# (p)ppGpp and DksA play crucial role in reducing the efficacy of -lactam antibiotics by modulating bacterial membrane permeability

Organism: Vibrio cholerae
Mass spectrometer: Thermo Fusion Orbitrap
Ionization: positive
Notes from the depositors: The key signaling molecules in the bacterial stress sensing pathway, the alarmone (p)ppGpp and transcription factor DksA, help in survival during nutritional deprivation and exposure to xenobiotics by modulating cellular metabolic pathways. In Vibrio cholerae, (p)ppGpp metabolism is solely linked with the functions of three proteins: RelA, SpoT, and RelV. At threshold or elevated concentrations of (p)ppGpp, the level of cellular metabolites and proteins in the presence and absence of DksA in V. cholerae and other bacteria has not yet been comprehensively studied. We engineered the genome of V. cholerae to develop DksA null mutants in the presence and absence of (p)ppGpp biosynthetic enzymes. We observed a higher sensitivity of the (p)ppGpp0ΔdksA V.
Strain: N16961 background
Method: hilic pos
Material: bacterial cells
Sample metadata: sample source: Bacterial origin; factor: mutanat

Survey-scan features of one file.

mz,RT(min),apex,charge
388.8554,4.41,4.8e3,-
336.6907,4.44,4.2e4,-
262.7580,4.44,3.8e4,-
394.6494,4.44,2.3e4,-
262.9484,4.44,1.7e4,-
225.1962,4.44,9.7e3,-
378.6754,4.44,8.5e3,-
330.2024,4.44,7.7e3,-
354.2258,4.44,6.6e3,-
324.7114,4.44,6.4e3,-
252.1806,4.44,6.1e3,-
284.0830,4.44,6.1e3,-
402.8320,4.44,5.9e3,-
271.8059,4.44,5.6e3,-
115.0754,4.44,5.1e3,-
676.4032,4.44,4.7e3,-
525.7494,4.44,4.7e3,-
306.7399,4.44,4.4e3,-
356.1202,4.47,2.0e4,-
322.7140,4.47,1.6e4,-
139.9148,4.47,1.5e4,-
620.4417,4.47,1.1e4,-
466.5847,4.47,1.0e4,-
289.7772,4.47,9.9e3,-
328.8994,4.47,8.8e3,-
482.5587,4.47,8.3e3,-
696.3715,4.47,7.7e3,-
261.1380,4.47,7.0e3,-
548.5066,4.47,5.8e3,-
306.3004,4.47,5.1e3,-
990.1041,4.47,5.0e3,-
326.2538,4.47,5.0e3,-
388.3423,4.47,4.6e3,-
678.4008,4.47,4.3e3,-
412.6206,4.50,2.1e4,-
486.5532,4.50,2.0e4,-
396.6466,4.50,1.6e4,-
392.6521,4.50,1.3e4,-
452.6081,4.50,1.1e4,-
694.3742,4.50,1.1e4,-
299.9567,4.50,1.1e4,-
363.7098,4.50,1.0e4,-
558.4885,4.50,1.0e4,-
340.6855,4.50,9.9e3,-
525.2809,4.50,8.0e3,-
375.8866,4.50,7.8e3,-
632.4212,4.50,6.7e3,-
167.0833,4.50,6.0e3,-
449.8192,4.50,5.5e3,-
264.2534,4.50,5.5e3,-
168.1495,4.50,5.3e3,-
330.8969,4.50,5.2e3,-
571.5308,4.50,5.1e3,-
638.4129,4.50,4.6e3,-
473.2647,4.53,6.8e4,1
415.2116,4.53,5.7e4,1
453.1675,4.53,3.6e4,1
434.3128,4.53,1.8e4,-
454.6052,4.53,1.1e4,-
414.2154,4.53,1.0e4,-
546.5091,4.53,9.2e3,-
465.8770,4.53,6.9e3,-
604.4679,4.53,6.3e3,-
456.6025,4.53,6.1e3,-
474.5740,4.53,5.5e3,-
302.7456,4.53,5.1e3,-
992.1021,4.53,5.0e3,-
219.1339,4.56,4.8e4,1
338.6880,4.56,2.8e4,-
470.5792,4.56,2.2e4,-
410.6233,4.56,2.1e4,-
484.5559,4.56,1.8e4,-
544.5118,4.56,1.6e4,-
315.9307,4.56,1.4e4,-
261.0565,4.56,1.3e4,-
560.4858,4.56,1.3e4,-
116.8910,4.56,1.3e4,-
472.5766,4.56,1.2e4,-
488.5506,4.56,1.1e4,-
414.6180,4.56,1.0e4,-
618.4444,4.56,1.0e4,-
320.1816,4.56,9.7e3,-
562.4831,4.56,9.6e3,-
373.8893,4.56,8.7e3,-
616.4472,4.56,8.6e3,-
389.8632,4.56,8.4e3,-
634.4185,4.56,8.2e3,-
692.3767,4.56,8.1e3,-
317.9281,4.56,7.6e3,-
541.8067,4.56,7.5e3,-
495.6008,4.56,7.4e3,-
564.4806,4.56,7.3e3,-
391.8606,4.56,7.0e3,-
347.7358,4.56,7.0e3,-
258.1700,4.56,6.9e3,-
312.9255,4.56,6.6e3,-
690.3798,4.56,6.5e3,-
575.3189,4.56,6.3e3,-
204.0421,4.56,6.2e3,-
530.5351,4.56,6.1e3,-
